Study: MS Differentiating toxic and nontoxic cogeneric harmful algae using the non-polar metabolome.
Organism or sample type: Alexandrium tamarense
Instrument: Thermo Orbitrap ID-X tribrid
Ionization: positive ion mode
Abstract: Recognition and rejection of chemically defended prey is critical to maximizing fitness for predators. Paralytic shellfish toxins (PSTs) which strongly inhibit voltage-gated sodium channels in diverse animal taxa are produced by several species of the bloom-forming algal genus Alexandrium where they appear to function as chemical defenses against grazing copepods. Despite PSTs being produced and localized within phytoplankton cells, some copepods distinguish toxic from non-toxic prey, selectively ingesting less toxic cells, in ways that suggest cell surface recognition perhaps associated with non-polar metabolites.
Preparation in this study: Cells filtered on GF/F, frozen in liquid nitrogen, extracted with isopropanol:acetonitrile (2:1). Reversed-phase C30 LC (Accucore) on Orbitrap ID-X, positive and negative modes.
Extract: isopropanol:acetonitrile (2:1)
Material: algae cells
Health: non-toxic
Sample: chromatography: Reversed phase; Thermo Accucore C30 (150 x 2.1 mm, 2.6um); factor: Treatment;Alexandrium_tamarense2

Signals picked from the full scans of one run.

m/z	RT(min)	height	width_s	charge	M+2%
602.463	2.14	8.1e5	19	-	-
535.397	2.14	7.8e5	4	-	-
363.326	2.14	7.6e5	6	-	-
730.532	2.15	1.7e6	3	1	-
835.529	2.15	1.7e6	3	1	-
547.397	2.15	1.4e6	6	1	-
830.574	2.15	1.4e6	3	-	-
600.447	2.15	1.3e6	17	-	-
654.458	2.15	1.3e6	5	1	-
642.494	2.15	1.2e6	23	-	-
684.505	2.15	1.2e6	17	1	-
297.279	2.15	1.1e6	7	-	-
670.489	2.15	1.0e6	15	-	-
726.552	2.15	9.9e5	21	-	-
714.515	2.15	9.8e5	13	-	-
672.505	2.15	9.5e5	18	-	-
658.489	2.15	9.4e5	17	1	-
365.305	2.15	8.9e5	10	-	-
848.585	2.15	8.8e5	2	1	-
674.484	2.15	8.8e5	6	-	-
447.345	2.15	8.4e5	5	-	-
491.334	2.15	8.2e5	7	-	-
853.540	2.15	8.0e5	2	-	-
605.403	2.15	7.7e5	9	-	-
441.357	2.15	7.4e5	14	-	-
403.284	2.16	5.3e6	3	1	-
353.305	2.16	4.2e6	3	1	-
398.363	2.16	4.0e6	4	1	-
686.505	2.16	3.6e6	3	1	17
528.426	2.16	3.0e6	7	1	-
409.331	2.16	1.8e6	7	1	-
453.394	2.16	1.8e6	4	1	-
433.329	2.16	1.6e6	4	-	-
870.572	2.16	1.6e6	3	2	-
311.237	2.16	1.6e6	3	-	-
614.463	2.16	1.3e6	9	1	-
393.336	2.16	1.2e6	4	-	-
352.321	2.16	1.2e6	4	-	-
656.473	2.16	1.2e6	13	-	-
558.436	2.16	1.1e6	18	-	-
503.371	2.16	1.1e6	7	-	-
427.398	2.16	9.9e5	6	-	-
610.468	2.16	9.0e5	14	-	-
530.442	2.16	8.7e5	15	-	-
590.351	2.16	8.2e5	3	-	-
535.321	2.16	8.0e5	3	-	-
480.787	2.16	7.9e5	3	-	-
630.458	2.16	7.5e5	13	-	-
914.598	2.16	7.5e5	2	2	-
563.392	2.16	7.5e5	12	-	-
696.505	2.16	7.0e5	19	-	-
642.479	2.17	4.2e6	3	1	-
744.505	2.17	4.0e6	3	1	10
1278.745	2.17	3.5e6	2	1	39
411.347	2.17	3.4e6	6	1	-
732.484	2.17	3.4e6	3	1	-
496.436	2.17	1.8e6	8	1	-
405.298	2.17	1.3e6	6	-	-
656.510	2.17	1.2e6	25	-	-
630.379	2.17	1.1e6	3	-	-
892.584	2.17	1.0e6	4	2	-
370.332	2.17	9.3e5	5	-	-
407.352	2.17	7.9e5	7	-	-
647.434	2.17	7.6e5	2	-	-
616.478	2.17	7.4e5	26	-	-
543.445	2.17	7.3e5	14	-	-
712.500	2.17	7.1e5	11	-	-
754.547	2.17	7.0e5	16	-	-
724.411	2.18	4.4e6	2	1	-
598.453	2.18	4.0e6	3	1	-
738.426	2.18	3.7e6	2	1	-
682.363	2.18	3.4e6	3	1	-
637.306	2.18	2.8e6	2	-	-
598.468	2.18	1.8e6	18	-	-
440.410	2.18	1.4e6	9	-	-
848.558	2.18	1.3e6	4	2	-
642.458	2.18	1.1e6	8	1	-
700.500	2.18	1.0e6	12	-	-
173.449	2.18	9.6e5	9	-	-
827.047	2.18	9.2e5	4	2	-
603.408	2.18	8.0e5	2	-	-
599.508	2.18	7.6e5	25	-	-
383.316	2.19	2.9e6	8	1	-
570.473	2.19	2.1e6	24	1	-
435.395	2.19	1.3e6	4	-	-
353.389	2.19	1.2e6	4	-	-
554.426	2.20	3.2e6	3	-	-
428.373	2.20	2.7e6	10	1	-
980.558	2.20	2.2e6	7	1	29
1217.389	2.20	1.7e6	2	1	-
656.452	2.20	1.3e6	3	-	-
559.382	2.20	9.2e5	3	-	-
609.198	2.21	4.2e6	4	1	15
510.400	2.21	1.8e6	3	1	-
615.405	2.21	1.3e6	5	1	-
528.462	2.21	1.3e6	6	-	-
826.545	2.21	1.2e6	6	-	-
758.472	2.21	1.2e6	3	-	-
782.519	2.21	1.0e6	3	2	-
760.506	2.21	9.4e5	3	-	-
962.548	2.21	8.6e5	7	-	-
481.389	2.21	8.3e5	17	-	-
844.557	2.21	7.9e5	4	-	-
614.484	2.21	7.6e5	6	-	-
584.416	2.21	3.7e6	3	1	-
311.258	2.21	3.7e6	3	1	-
669.256	2.21	3.1e6	4	1	-
868.509	2.21	2.7e6	3	1	-
468.405	2.21	1.8e6	6	-	-
598.504	2.21	1.5e6	34	-	-
466.374	2.21	1.5e6	2	-	-
628.478	2.21	1.4e6	21	1	-
654.531	2.21	1.3e6	20	1	-
552.499	2.21	1.3e6	6	-	-
465.394	2.21	1.3e6	6	1	-
804.532	2.21	1.1e6	4	2	-
640.204	2.21	1.1e6	3	-	-
356.316	2.21	1.0e6	3	-	-
515.355	2.21	8.7e5	3	-	-
471.329	2.21	8.3e5	4	-	-
756.562	2.21	7.9e5	18	-	-
644.510	2.21	7.1e5	22	-	-
623.178	2.21	7.1e5	3	-	-
349.310	2.21	7.1e5	10	-	-
351.253	2.22	3.5e6	3	1	-
425.363	2.22	2.2e6	8	1	-
482.420	2.22	2.0e6	8	1	-
510.452	2.22	2.0e6	6	1	-
412.379	2.22	1.9e6	6	-	-
423.347	2.22	1.7e6	9	1	-
626.499	2.22	1.5e6	21	-	-
544.421	2.22	1.2e6	17	-	-
964.563	2.22	1.1e6	10	1	-
570.458	2.22	9.5e5	6	-	-
558.473	2.22	9.2e5	11	-	-
624.483	2.22	8.5e5	17	-	-
369.384	2.22	8.5e5	3	-	-
538.447	2.22	8.1e5	15	-	-
279.232	2.22	8.0e5	3	-	-
580.494	2.22	7.9e5	18	-	-
738.492	2.22	7.5e5	3	-	-
347.295	2.22	7.4e5	9	-	-
594.509	2.22	7.3e5	10	-	-
822.467	2.22	7.2e5	3	-	-
484.436	2.23	4.5e6	6	1	-
367.321	2.23	3.1e6	7	1	-
470.420	2.23	3.0e6	10	1	-
454.426	2.23	2.0e6	7	1	-
311.294	2.23	1.7e6	6	-	-
614.499	2.23	1.5e6	20	-	-
586.468	2.23	1.4e6	25	-	-
640.478	2.23	1.3e6	4	-	-
495.404	2.23	1.1e6	9	-	-
698.520	2.23	1.1e6	21	1	-
526.431	2.23	1.1e6	5	-	-
684.541	2.23	1.0e6	20	-	-
422.348	2.23	8.1e5	2	-	-
173.448	2.23	8.1e5	6	-	-
455.373	2.23	8.0e5	13	-	-
1451.851	2.23	7.6e5	3	-	-
566.514	2.23	7.3e5	10	-	-
714.552	2.23	7.2e5	24	-	-
638.499	2.23	7.1e5	25	-	-
1700.106	2.23	7.0e5	3	-	-
439.378	2.24	4.9e6	6	1	-
456.405	2.24	4.6e6	8	1	-
442.389	2.24	4.5e6	6	1	-
540.462	2.24	2.5e6	12	-	-
526.483	2.24	2.2e6	5	1	-
512.467	2.24	1.9e6	6	1	-
461.360	2.24	1.8e6	4	-	-
592.388	2.24	1.7e6	7	1	-
772.521	2.24	1.7e6	3	1	-
469.389	2.24	9.2e5	12	-	-
666.458	2.24	8.4e5	3	-	-
696.541	2.24	8.0e5	13	-	-
868.557	2.25	2.0e6	3	1	-
774.552	2.25	1.5e6	3	-	-
816.490	2.25	1.4e6	5	1	-
628.515	2.25	1.3e6	12	-	-
1729.149	2.25	9.9e5	3	1	-
882.609	2.25	8.3e5	4	-	-
482.405	2.25	7.4e5	6	-	-
554.176	2.26	2.7e6	3	1	22
582.509	2.26	2.2e6	12	1	-
572.452	2.26	1.7e6	18	-	-
472.400	2.26	1.6e6	6	1	-
610.504	2.26	1.3e6	21	-	-
600.484	2.26	1.3e6	19	-	-
371.101	2.26	1.3e6	3	-	-
670.526	2.26	1.2e6	12	-	-
680.473	2.26	1.2e6	3	-	-
668.510	2.26	1.1e6	20	-	-
770.541	2.26	1.0e6	2	-	-
438.379	2.26	1.0e6	3	-	-
524.431	2.26	9.3e5	20	-	-
358.295	2.26	9.1e5	3	-	-
756.457	2.26	8.6e5	4	-	-
630.494	2.26	8.5e5	16	-	-
700.536	2.26	8.3e5	19	-	-
582.207	2.26	8.2e5	2	-	-
728.567	2.26	7.9e5	24	-	-
557.461	2.26	7.3e5	21	-	-
596.489	2.27	1.5e6	19	-	-
676.500	2.27	1.3e6	3	1	-
437.363	2.27	1.2e6	18	1	-
640.515	2.27	1.2e6	27	-	-
397.237	2.27	1.1e6	3	-	-
552.462	2.27	1.1e6	8	-	-
682.525	2.27	9.3e5	19	-	-
686.520	2.27	9.2e5	23	-	-
624.520	2.27	8.8e5	29	-	-
742.547	2.27	8.7e5	12	-	-
892.555	2.27	8.6e5	4	1	-
627.503	2.27	7.7e5	18	-	-
393.373	2.27	7.7e5	5	-	-
641.144	2.27	7.2e5	3	-	-
388.394	2.28	9.0e5	2	-	-
527.450	2.28	7.7e5	12	-	-
608.525	2.28	7.3e5	10	-	-
532.421	2.29	4.2e6	3	1	-
397.331	2.29	2.3e6	8	1	-
289.216	2.29	1.9e6	3	-	-
786.537	2.29	1.7e6	4	1	-
610.541	2.29	1.1e6	8	-	-
554.478	2.30	2.2e6	13	1	-
426.394	2.30	1.9e6	7	1	-
818.505	2.30	1.8e6	6	1	-
524.467	2.30	1.6e6	12	-	-
487.795	2.30	1.1e6	3	2	-
509.420	2.30	1.0e6	11	1	-
682.489	2.30	8.1e5	4	-	-
603.415	2.30	7.9e5	2	-	-
488.794	2.30	7.7e5	3	-	-
526.447	2.31	2.7e6	13	-	-
1008.589	2.31	2.3e6	6	1	24
494.803	2.31	1.6e6	3	2	-
351.326	2.31	1.2e6	4	-	-
990.579	2.31	1.1e6	4	1	-
407.436	2.31	8.7e5	4	-	-
496.473	2.31	8.5e5	8	-	-
495.802	2.32	1.7e6	3	2	-
790.547	2.32	1.4e6	3	1	-
501.811	2.32	1.3e6	3	2	-
772.536	2.32	1.2e6	4	1	-
992.595	2.32	1.2e6	6	1	-
398.399	2.32	1.2e6	4	-	-
800.495	2.32	1.1e6	6	1	-
444.405	2.32	1.0e6	6	-	-
479.410	2.32	8.4e5	20	-	-
370.368	2.32	1.8e6	4	-	-
584.489	2.32	1.6e6	23	-	-
542.478	2.32	1.6e6	16	-	-
427.303	2.32	1.5e6	3	-	-
502.810	2.32	1.3e6	3	2	-
570.509	2.32	1.1e6	7	-	-
662.463	2.32	1.0e6	3	-	-
419.313	2.32	9.8e5	4	-	-
784.557	2.32	8.9e5	4	-	-
540.387	2.32	8.6e5	3	-	-
581.401	2.32	7.7e5	3	-	-
629.348	2.33	1.2e6	3	-	-
628.500	2.33	9.7e5	3	-	-
458.384	2.34	1.7e6	5	-	-
908.540	2.34	1.1e6	3	1	-
956.652	2.34	1.1e6	3	-	-
584.473	2.34	9.8e5	2	-	-
887.480	2.34	9.2e5	3	-	-
472.436	2.34	7.6e5	4	-	-
754.583	2.34	7.0e5	28	-	-
624.447	2.35	3.1e6	3	1	-
728.510	2.35	2.2e6	2	1	-
612.520	2.35	1.6e6	12	1	-
421.368	2.35	1.5e6	8	1	-
486.415	2.35	1.2e6	13	1	-
514.447	2.35	1.2e6	22	-	-
668.546	2.35	1.2e6	23	-	-
916.657	2.35	1.1e6	2	1	-
556.494	2.35	1.0e6	13	-	-
740.568	2.35	8.7e5	21	-	-
642.531	2.35	8.2e5	23	-	-
968.665	2.35	8.0e5	5	-	-
584.525	2.35	8.0e5	12	-	-
540.447	2.36	1.2e6	3	-	-
872.631	2.36	1.1e6	4	1	-
720.505	2.36	9.8e5	3	-	-
468.441	2.37	3.2e6	3	1	-
510.488	2.37	2.8e6	3	1	-
758.563	2.37	1.1e6	2	-	-
899.634	2.37	1.0e6	3	1	-
966.703	2.37	9.6e5	2	-	-
668.583	2.37	7.8e5	4	-	-
423.383	2.38	4.4e6	5	1	-
912.620	2.38	3.2e6	4	1	-
381.336	2.38	2.5e6	10	-	-
524.504	2.38	2.0e6	3	1	-
714.537	2.38	1.6e6	3	-	-
538.483	2.38	1.3e6	13	-	-
836.586	2.38	1.2e6	2	-	-
496.421	2.38	1.1e6	3	-	-
724.573	2.38	8.4e5	13	-	-
638.572	2.38	7.6e5	6	-	-
440.410	2.39	2.9e6	4	1	-
748.407	2.39	1.7e6	3	-	-
828.605	2.39	1.7e6	3	1	-
784.578	2.39	1.2e6	4	1	-
325.310	2.39	9.2e5	10	-	-
792.561	2.39	8.7e5	3	-	-
453.394	2.40	3.8e6	4	1	-
475.376	2.40	3.4e6	4	-	-
411.347	2.40	2.7e6	5	1	-
846.573	2.40	1.8e6	9	1	-
476.379	2.40	1.8e6	3	-	-
445.365	2.40	1.7e6	3	-	-
670.510	2.40	1.5e6	3	-	-
815.527	2.40	1.5e6	2	-	-
561.413	2.40	1.4e6	4	-	-
531.402	2.40	1.4e6	4	-	-
505.386	2.40	1.4e6	4	-	-
489.392	2.40	1.3e6	6	1	-
517.423	2.40	1.1e6	3	-	-
403.318	2.40	1.1e6	3	-	-
591.460	2.40	1.1e6	3	-	-
603.460	2.40	1.0e6	4	-	-
577.444	2.40	9.6e5	6	-	-
675.481	2.40	9.5e5	7	-	-
591.423	2.40	8.7e5	5	-	-
844.521	2.40	8.6e5	5	1	-
495.441	2.40	8.5e5	6	-	-
437.399	2.40	8.5e5	8	-	-
924.620	2.40	8.3e5	3	-	-
631.455	2.40	8.1e5	4	1	-
897.559	2.40	7.8e5	7	-	-
435.383	2.40	7.8e5	7	-	-
748.534	2.40	7.4e5	4	-	-
457.350	2.40	7.3e5	2	-	-
647.450	2.40	7.2e5	9	-	-
690.533	2.41	5.2e6	3	-	-
433.329	2.41	3.9e6	3	1	-
353.266	2.41	3.5e6	3	-	-
708.543	2.41	2.7e6	3	-	-
850.498	2.41	2.2e6	3	1	-
685.578	2.41	2.1e6	4	-	-
703.588	2.41	1.8e6	3	-	-
519.402	2.41	1.7e6	3	1	-
589.444	2.41	1.6e6	4	-	-
374.307	2.41	1.5e6	3	-	-
846.537	2.41	1.4e6	5	1	-
848.589	2.41	1.4e6	8	1	29
545.418	2.41	1.4e6	4	-	-
313.274	2.41	1.4e6	4	-	-
789.534	2.41	1.3e6	3	-	-
491.371	2.41	1.2e6	4	-	-
477.392	2.41	1.2e6	5	-	-
864.584	2.41	1.1e6	7	1	-
533.381	2.41	1.0e6	4	-	-
689.496	2.41	1.0e6	4	-	-
517.386	2.41	1.0e6	4	-	-
533.255	2.41	1.0e6	4	-	-
605.439	2.41	9.3e5	5	-	-
633.470	2.41	9.2e5	6	-	-
173.448	2.41	9.2e5	8	-	-
561.449	2.41	8.7e5	6	-	-
515.407	2.41	8.6e5	3	-	-
617.475	2.41	8.0e5	7	-	-
647.486	2.41	7.7e5	5	-	-
703.512	2.41	7.4e5	4	-	-
633.434	2.41	7.0e5	4	-	-
674.463	2.42	3.8e6	3	1	25
679.418	2.42	2.5e6	3	1	-
331.284	2.42	2.0e6	3	-	-
575.428	2.42	2.0e6	4	-	-
626.484	2.42	1.8e6	3	-	-
547.433	2.42	1.4e6	6	1	-
631.439	2.42	1.4e6	3	-	-
559.433	2.42	1.4e6	4	1	-
712.430	2.42	1.2e6	2	-	-
713.511	2.42	1.0e6	3	-	-
473.360	2.42	1.0e6	3	-	-
617.439	2.42	1.0e6	3	-	-
477.355	2.42	8.7e5	6	-	-
348.311	2.42	8.5e5	3	-	-
833.597	2.42	8.1e5	2	-	-
291.232	2.42	7.8e5	3	-	-
701.481	2.43	1.5e6	3	-	-
451.378	2.43	1.4e6	8	1	-
447.345	2.43	1.3e6	6	-	-
826.568	2.43	1.0e6	3	-	-
828.526	2.43	9.1e5	4	1	-
493.425	2.43	8.5e5	10	-	-
572.489	2.43	7.6e5	14	-	-
812.589	2.43	7.2e5	12	1	-
822.534	2.43	4.3e6	3	1	15
717.545	2.43	2.8e6	3	1	-
582.458	2.43	1.8e6	3	1	-
740.552	2.43	1.8e6	6	1	-
408.308	2.43	1.6e6	4	-	-
587.413	2.43	1.4e6	2	-	-
918.609	2.43	1.3e6	5	1	-
228.196	2.43	1.2e6	9	-	-
